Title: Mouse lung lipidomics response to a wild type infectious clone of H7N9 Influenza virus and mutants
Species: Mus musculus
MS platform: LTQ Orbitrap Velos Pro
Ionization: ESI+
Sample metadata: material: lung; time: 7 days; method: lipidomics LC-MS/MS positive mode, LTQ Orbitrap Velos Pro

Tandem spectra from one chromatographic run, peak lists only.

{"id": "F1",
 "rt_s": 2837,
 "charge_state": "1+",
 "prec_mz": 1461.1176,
 "productMz": [686.718,703.619,704.656,705.641,717.622,718.728,719.764,730.638,731.636,756.671,757.650,758.638,759.573,770.677,771.678,772.644,887.635,939.111,939.726,940.708,941.709,1402.215],
 "relInt": [21,407,637,308,24,33,30,77,92,576,885,473,20,57,132,52,25,24,367,999,910,44]}

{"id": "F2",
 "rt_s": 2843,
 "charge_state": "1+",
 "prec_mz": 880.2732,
 "productMz": [184.040,281.020,282.051,283.101,355.129,356.013,357.127,371.092,373.183,429.099,431.134,445.184,446.265,447.167,504.200,505.217,579.084,817.098,820.623,821.703,861.801,862.769],
 "relInt": [331,210,142,134,757,439,466,137,232,187,235,268,181,230,220,169,218,999,259,221,236,662]}

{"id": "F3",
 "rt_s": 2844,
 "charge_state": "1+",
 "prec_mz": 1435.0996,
 "productMz": [703.763,704.660,705.640,717.812,718.791,730.619,731.629,732.612,744.678,745.771,746.709,887.731,913.778,914.687,915.672,1175.305,1376.140],
 "relInt": [438,579,327,25,36,361,744,523,56,85,46,22,420,894,999,20,22]}

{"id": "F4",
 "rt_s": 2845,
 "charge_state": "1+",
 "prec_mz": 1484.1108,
 "productMz": [703.600,704.620,717.792,718.689,780.595,781.629,794.596,795.648,963.668,964.708,965.599,1425.085],
 "relInt": [400,438,21,40,679,643,45,71,733,999,23,23]}

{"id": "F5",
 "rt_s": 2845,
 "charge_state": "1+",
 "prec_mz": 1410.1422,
 "productMz": [367.089,686.712,687.647,688.787,703.691,704.673,705.645,706.647,707.705,718.706,719.740,720.644,721.774,886.796,887.791,888.775,889.748,890.687,891.415,1392.293],
 "relInt": [27,23,35,26,411,849,999,941,427,55,58,61,21,99,343,668,912,594,26,33]}

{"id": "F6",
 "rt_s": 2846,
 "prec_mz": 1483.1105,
 "productMz": [685.722,703.646,717.644,779.810,780.621,794.671,883.724,963.668],
 "relInt": [24,500,21,27,744,94,21,999]}

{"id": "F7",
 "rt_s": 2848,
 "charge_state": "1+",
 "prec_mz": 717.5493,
 "productMz": [184.003,184.974,198.121,534.790,658.575,699.653],
 "relInt": [999,31,30,47,190,177]}

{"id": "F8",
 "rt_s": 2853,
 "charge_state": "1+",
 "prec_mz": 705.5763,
 "productMz": [124.999,184.072,185.076,186.077],
 "relInt": [30,999,265,109]}

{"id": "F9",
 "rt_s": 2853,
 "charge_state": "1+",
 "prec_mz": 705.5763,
 "productMz": [184.076,185.062,186.066,687.653],
 "relInt": [999,332,127,163]}

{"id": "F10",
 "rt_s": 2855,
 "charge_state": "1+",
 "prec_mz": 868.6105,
 "productMz": [184.066,258.050,400.481,480.353,564.132,570.527,584.140,611.641,627.636,653.658,683.729,685.241,727.606,767.766,770.583,781.497,809.730,810.663,832.748,836.629,850.067,850.807],
 "relInt": [139,326,100,208,147,111,147,427,100,164,999,145,102,253,102,132,208,194,130,206,130,774]}

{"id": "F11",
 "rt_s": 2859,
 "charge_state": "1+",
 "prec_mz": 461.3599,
 "productMz": [97.081,99.100,113.126,141.090,149.008,154.009,155.096,166.966,184.104,289.144,303.106,307.220,321.236,322.190,398.415,401.431,403.454,416.417,425.479,443.499,444.405],
 "relInt": [22,321,58,639,100,24,521,34,60,999,778,383,318,26,30,45,25,32,51,329,73]}

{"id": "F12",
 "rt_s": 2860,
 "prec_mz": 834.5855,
 "productMz": [183.996,185.010,186.055,355.064,649.557,747.585,752.593,775.675,815.583,816.715],
 "relInt": [999,184,50,30,178,41,30,22,41,84]}

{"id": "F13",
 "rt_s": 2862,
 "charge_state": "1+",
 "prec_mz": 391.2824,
 "productMz": [113.078,148.998,167.013,261.060,279.164,345.764,373.305],
 "relInt": [334,999,178,226,964,36,120]}

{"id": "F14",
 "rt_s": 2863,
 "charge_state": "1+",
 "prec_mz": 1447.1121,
 "productMz": [703.614,717.662,744.585,758.730,927.645,1388.209],
 "relInt": [517,43,813,70,999,23]}

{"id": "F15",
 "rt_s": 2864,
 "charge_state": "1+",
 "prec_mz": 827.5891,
 "productMz": [184.002,184.952,307.001,307.981,497.512,498.444,529.322,628.660,641.562,642.612,644.583,645.567,686.665,746.638,767.619,768.623,769.551,791.671,795.689,808.649,809.671,810.647],
 "relInt": [649,35,36,27,27,49,34,206,34,302,28,222,24,22,133,205,999,29,43,188,869,88]}

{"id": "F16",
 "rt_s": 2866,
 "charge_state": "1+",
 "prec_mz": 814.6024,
 "productMz": [184.004,627.679,628.691,629.671,630.646,673.606,756.667,796.698],
 "relInt": [121,47,65,999,21,311,270,43]}

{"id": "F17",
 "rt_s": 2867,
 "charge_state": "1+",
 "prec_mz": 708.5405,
 "productMz": [124.999,184.072,185.076,186.077],
 "relInt": [70,999,259,120]}

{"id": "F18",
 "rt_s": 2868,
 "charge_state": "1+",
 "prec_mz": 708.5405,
 "productMz": [184.021,185.036,186.024],
 "relInt": [999,292,128]}

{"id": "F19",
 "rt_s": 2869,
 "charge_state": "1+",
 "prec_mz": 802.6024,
 "productMz": [183.990,184.858,400.324,402.374,418.479,504.407,603.575,617.580,618.651,619.572,630.789,661.550,683.638,730.435,743.484,744.565,766.664,767.703,770.712,783.798,784.673,785.731],
 "relInt": [439,24,45,27,42,24,27,135,25,197,27,40,27,27,999,486,66,56,25,132,490,49]}

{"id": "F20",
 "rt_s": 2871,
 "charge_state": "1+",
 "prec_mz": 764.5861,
 "productMz": [95.085,124.999,184.072,185.076,337.270,338.274,339.287,340.290,624.503],
 "relInt": [23,26,999,107,31,32,34,21,118]}

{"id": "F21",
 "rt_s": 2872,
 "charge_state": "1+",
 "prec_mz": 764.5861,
 "productMz": [183.990,623.577,624.531,625.133,707.577],
 "relInt": [122,81,999,26,217]}

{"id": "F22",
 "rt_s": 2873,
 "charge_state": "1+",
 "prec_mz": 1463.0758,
 "productMz": [706.624,707.612,708.588,720.635,721.608,756.633,757.620,758.578,770.616,771.627,889.601,890.715,939.677,940.723,1404.209],
 "relInt": [935,772,20,130,112,999,955,26,121,140,34,37,56,77,91]}

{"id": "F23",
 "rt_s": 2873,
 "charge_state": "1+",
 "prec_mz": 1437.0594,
 "productMz": [706.595,707.603,720.605,721.637,729.692,730.635,731.602,732.705,744.594,745.642,889.562,890.736,913.851,914.714,1378.140],
 "relInt": [954,834,137,118,23,999,994,21,134,144,39,64,62,61,117]}

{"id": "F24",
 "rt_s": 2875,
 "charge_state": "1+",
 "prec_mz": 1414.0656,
 "productMz": [706.658,707.627,708.591,709.234,720.625,721.637,722.646,889.759,890.694,891.700,1355.136],
 "relInt": [571,999,569,24,74,151,90,29,60,52,62]}

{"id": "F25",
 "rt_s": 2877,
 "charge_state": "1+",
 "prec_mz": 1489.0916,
 "productMz": [706.610,707.600,708.473,720.618,721.679,781.704,782.662,783.634,784.561,796.755,797.679,889.681,890.654,965.750,966.819,1430.207],
 "relInt": [817,698,29,124,95,21,999,999,30,137,129,43,44,38,79,90]}

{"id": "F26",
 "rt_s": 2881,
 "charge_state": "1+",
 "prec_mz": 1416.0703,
 "productMz": [98.984,124.999,184.072,185.076,186.076],
 "relInt": [33,94,999,235,121]}

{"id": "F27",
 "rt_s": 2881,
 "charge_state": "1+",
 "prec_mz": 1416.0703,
 "productMz": [706.619,707.628,708.627,709.628,710.611,720.738,721.646,722.622,723.711,724.656,890.782,891.776,892.701,893.718,1357.181],
 "relInt": [252,699,999,661,259,42,103,128,108,30,28,50,56,27,66]}

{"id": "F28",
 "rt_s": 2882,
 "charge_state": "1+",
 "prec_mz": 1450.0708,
 "productMz": [706.573,720.601,744.582,745.684,758.614,889.668,927.750,1391.218],
 "relInt": [901,103,999,21,145,49,53,51]}

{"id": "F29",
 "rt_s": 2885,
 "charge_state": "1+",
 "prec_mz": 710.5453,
 "productMz": [124.999,184.072,185.076,186.077,187.080,188.081],
 "relInt": [36,999,440,506,127,23]}

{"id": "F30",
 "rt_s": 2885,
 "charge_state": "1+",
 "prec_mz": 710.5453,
 "productMz": [183.986,184.977,185.973,186.984,188.068,651.503,692.371],
 "relInt": [999,516,643,159,35,41,27]}

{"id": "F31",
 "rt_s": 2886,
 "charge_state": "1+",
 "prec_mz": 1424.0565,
 "productMz": [706.595,707.533,717.643,718.630,719.568,720.617,732.629,889.708,901.727,1070.779,1071.531,1365.118],
 "relInt": [999,32,39,976,23,137,171,90,59,52,39,37]}

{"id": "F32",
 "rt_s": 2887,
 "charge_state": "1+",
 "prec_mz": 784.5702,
 "productMz": [183.968,184.966,185.964,261.971,599.632,643.562,725.604,766.656],
 "relInt": [999,246,72,26,36,91,37,82]}

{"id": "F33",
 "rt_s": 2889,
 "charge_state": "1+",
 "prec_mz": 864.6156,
 "productMz": [184.043,355.099,496.315,509.369,579.080,634.645,651.769,664.610,679.685,680.805,681.570,722.681,728.705,774.530,775.568,804.653,805.635,806.709,807.685,822.713,846.614,847.470],
 "relInt": [153,31,58,40,48,26,34,26,631,33,43,33,53,38,36,159,127,999,34,44,391,36]}

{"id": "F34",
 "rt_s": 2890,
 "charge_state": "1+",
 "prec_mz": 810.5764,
 "productMz": [124.999,184.072,185.076,186.077,187.080],
 "relInt": [39,999,339,299,55]}

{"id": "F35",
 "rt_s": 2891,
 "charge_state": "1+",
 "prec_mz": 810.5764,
 "productMz": [184.015,184.996,185.992,186.983,728.550],
 "relInt": [999,375,303,60,42]}

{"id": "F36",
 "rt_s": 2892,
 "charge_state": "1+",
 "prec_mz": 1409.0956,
 "productMz": [703.626,705.992,706.599,707.314,717.642,720.614,889.690,890.424],
 "relInt": [641,30,718,29,31,90,999,37]}

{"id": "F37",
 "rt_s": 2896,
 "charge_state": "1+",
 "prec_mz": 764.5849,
 "productMz": [184.045,579.567,623.519,624.483,706.658,746.661],
 "relInt": [107,33,999,32,470,41]}

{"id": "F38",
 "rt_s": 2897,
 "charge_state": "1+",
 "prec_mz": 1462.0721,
 "productMz": [706.587,720.589,756.592,757.290,770.696,889.735,939.662,1403.108],
 "relInt": [835,111,999,25,141,48,54,56]}

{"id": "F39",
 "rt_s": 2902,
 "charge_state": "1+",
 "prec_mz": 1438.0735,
 "productMz": [706.637,707.644,708.755,709.626,720.667,721.681,731.751,732.665,733.653,734.350,746.662,747.707,889.692,890.725,915.765,916.757,1380.163],
 "relInt": [918,857,35,21,123,118,44,999,972,32,145,131,39,52,57,73,118]}

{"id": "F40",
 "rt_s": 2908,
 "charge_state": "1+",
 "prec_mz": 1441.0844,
 "productMz": [706.622,707.619,708.616,709.588,720.662,721.629,722.637,723.633,732.687,733.601,734.595,735.593,746.616,747.648,748.688,749.652,890.722,891.681,892.785,916.793,917.704,1382.216],
 "relInt": [431,883,750,308,60,122,136,47,416,873,999,411,53,123,138,79,42,60,47,51,64,114]}

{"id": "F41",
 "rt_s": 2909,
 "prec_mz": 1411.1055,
 "productMz": [451.521,703.820,704.700,705.884,706.730,707.662,708.582,717.597,718.840,720.662,732.712,735.586,887.893,889.881,890.824,891.746,1129.750,1228.410,1352.011,1392.745],
 "relInt": [64,231,705,367,401,654,174,72,225,60,46,21,143,353,999,622,46,118,60,79]}

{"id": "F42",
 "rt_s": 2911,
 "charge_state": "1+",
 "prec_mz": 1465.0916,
 "productMz": [732.647,733.617,746.631,747.637,915.713,916.698,1406.177],
 "relInt": [999,892,132,133,51,60,44]}

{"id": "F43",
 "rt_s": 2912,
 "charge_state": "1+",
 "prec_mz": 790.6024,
 "productMz": [184.039,526.510,604.628,605.624,649.588,650.438,730.707,731.674,732.624,772.683],
 "relInt": [245,23,22,599,999,34,36,24,284,46]}

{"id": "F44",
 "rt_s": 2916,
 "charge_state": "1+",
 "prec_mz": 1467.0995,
 "productMz": [732.625,733.682,734.644,735.672,746.632,747.683,748.675,749.796,916.697,917.730,918.814,1408.219],
 "relInt": [446,999,887,421,61,145,158,47,53,62,45,74]}

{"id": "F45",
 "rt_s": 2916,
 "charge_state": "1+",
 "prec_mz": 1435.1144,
 "productMz": [685.731,703.651,704.380,706.641,717.698,728.638,729.674,732.646,746.651,889.658,915.688,916.453,1376.205],
 "relInt": [21,534,21,105,27,45,128,723,70,154,999,51,22]}

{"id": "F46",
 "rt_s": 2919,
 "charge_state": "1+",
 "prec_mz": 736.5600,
 "productMz": [124.999,184.072,185.076,186.077,187.080],
 "relInt": [33,999,395,431,105]}

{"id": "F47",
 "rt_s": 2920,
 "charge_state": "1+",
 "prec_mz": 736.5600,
 "productMz": [184.016,184.996,185.975,186.966,677.396],
 "relInt": [999,416,489,116,61]}

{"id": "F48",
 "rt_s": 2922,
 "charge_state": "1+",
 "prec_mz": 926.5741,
 "productMz": [195.250,262.301,478.377,479.549,487.655,584.734,602.658,624.461,625.507,651.639,658.623,666.784,725.805,732.619,733.837,763.771,764.976,802.834,832.862,867.865,868.857,908.733],
 "relInt": [92,202,132,149,113,235,173,84,122,147,119,170,98,115,125,127,309,105,143,170,106,999]}

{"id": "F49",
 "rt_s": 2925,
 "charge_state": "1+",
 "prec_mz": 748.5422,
 "productMz": [184.029,198.047,492.375,496.392,547.545,564.552,565.578,688.578,689.547,730.605,731.675],
 "relInt": [999,42,22,28,25,101,100,523,400,550,20]}

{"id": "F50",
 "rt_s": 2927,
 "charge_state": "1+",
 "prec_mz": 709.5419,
 "productMz": [184.072,185.076,186.076,187.081],
 "relInt": [999,394,290,41]}

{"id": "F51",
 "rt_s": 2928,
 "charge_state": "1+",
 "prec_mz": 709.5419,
 "productMz": [184.012,185.049,186.035,186.940],
 "relInt": [999,408,341,67]}

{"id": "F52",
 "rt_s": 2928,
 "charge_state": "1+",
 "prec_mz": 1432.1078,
 "productMz": [571.733,666.572,667.591,700.547,703.608,725.694,726.605,729.747,732.585,746.851,782.606,809.606,872.738,886.914,898.657,904.578,988.022,1115.883,1294.107,1372.373,1373.190,1386.074],
 "relInt": [173,180,203,389,469,999,797,669,429,441,361,362,338,390,53,86,176,359,384,136,408,262]}

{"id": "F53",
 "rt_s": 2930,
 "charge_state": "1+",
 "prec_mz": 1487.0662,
 "productMz": [571.589,572.558,573.585,695.683,696.618,697.574,706.642,720.662,732.615,746.727,747.678,748.755,754.649,755.637,756.633,770.631,782.667,796.833,939.838,1429.183],
 "relInt": [81,103,48,87,130,72,245,26,599,122,94,57,473,668,999,101,270,29,28,52]}

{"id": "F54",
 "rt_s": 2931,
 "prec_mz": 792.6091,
 "productMz": [184.033,607.647,623.604,624.585,651.625,733.609,734.645,774.626],
 "relInt": [184,50,999,25,112,45,66,71]}

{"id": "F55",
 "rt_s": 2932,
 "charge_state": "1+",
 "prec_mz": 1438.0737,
 "productMz": [706.614,720.622,732.584,746.668,889.677,915.710,1379.105],
 "relInt": [872,122,999,146,56,65,53]}

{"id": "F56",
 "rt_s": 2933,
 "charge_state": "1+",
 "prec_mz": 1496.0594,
 "productMz": [732.588,733.654,746.663,747.754,748.602,749.584,762.759,763.807,764.630,765.726,778.592,849.752,915.732,947.650,1002.551,1129.725,1130.660,1393.234,1394.111,1408.058,1437.186,1478.263],
 "relInt": [999,62,209,58,263,69,120,190,965,45,143,47,67,62,61,369,321,59,48,39,99,199]}

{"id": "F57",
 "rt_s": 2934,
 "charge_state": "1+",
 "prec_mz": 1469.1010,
 "productMz": [732.645,733.644,734.661,735.646,736.623,737.669,746.797,747.685,748.769,749.766,750.767,751.786,917.864,918.750,919.737,1409.377,1410.163],
 "relInt": [185,588,985,999,604,179,23,97,198,172,90,27,40,97,55,24,70]}

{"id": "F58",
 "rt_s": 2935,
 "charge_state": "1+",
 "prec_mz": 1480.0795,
 "productMz": [730.728,732.613,733.742,746.637,747.637,748.618,762.631,915.795,931.696,1114.066,1421.141],
 "relInt": [27,430,22,103,98,999,65,32,27,32,128]}

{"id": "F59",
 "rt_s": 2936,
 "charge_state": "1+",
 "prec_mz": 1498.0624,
 "productMz": [732.105,732.748,733.693,734.729,746.682,747.649,748.653,749.789,764.744,765.726,766.695,779.675,780.730,792.749,851.959,915.897,1131.188,1132.192,1368.124,1382.215,1439.162,1480.235],
 "relInt": [46,729,238,166,226,110,76,59,129,293,999,46,103,78,40,52,190,313,43,91,156,63]}

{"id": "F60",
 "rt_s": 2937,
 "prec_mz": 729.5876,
 "productMz": [183.980,546.464,669.513,670.499,711.630],
 "relInt": [999,77,59,728,177]}

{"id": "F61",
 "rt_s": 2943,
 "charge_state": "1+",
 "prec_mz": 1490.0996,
 "productMz": [706.580,707.645,708.672,732.603,733.611,734.628,746.659,755.611,756.700,757.741,758.656,759.630,772.766,782.699,783.604,784.631,915.743,941.729,1431.139],
 "relInt": [80,95,50,938,92,36,152,22,58,94,999,26,130,88,152,95,51,55,81]}

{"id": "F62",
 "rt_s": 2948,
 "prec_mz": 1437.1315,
 "productMz": [703.773,704.726,705.695,706.521,719.770,732.685,733.684,734.550,746.732,888.768,914.842,915.747,916.767,917.775],
 "relInt": [31,76,691,21,45,999,88,46,82,31,35,962,93,53]}

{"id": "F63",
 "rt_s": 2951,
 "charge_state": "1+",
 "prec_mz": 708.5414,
 "productMz": [124.999,184.072,185.076,186.077],
 "relInt": [29,999,269,136]}
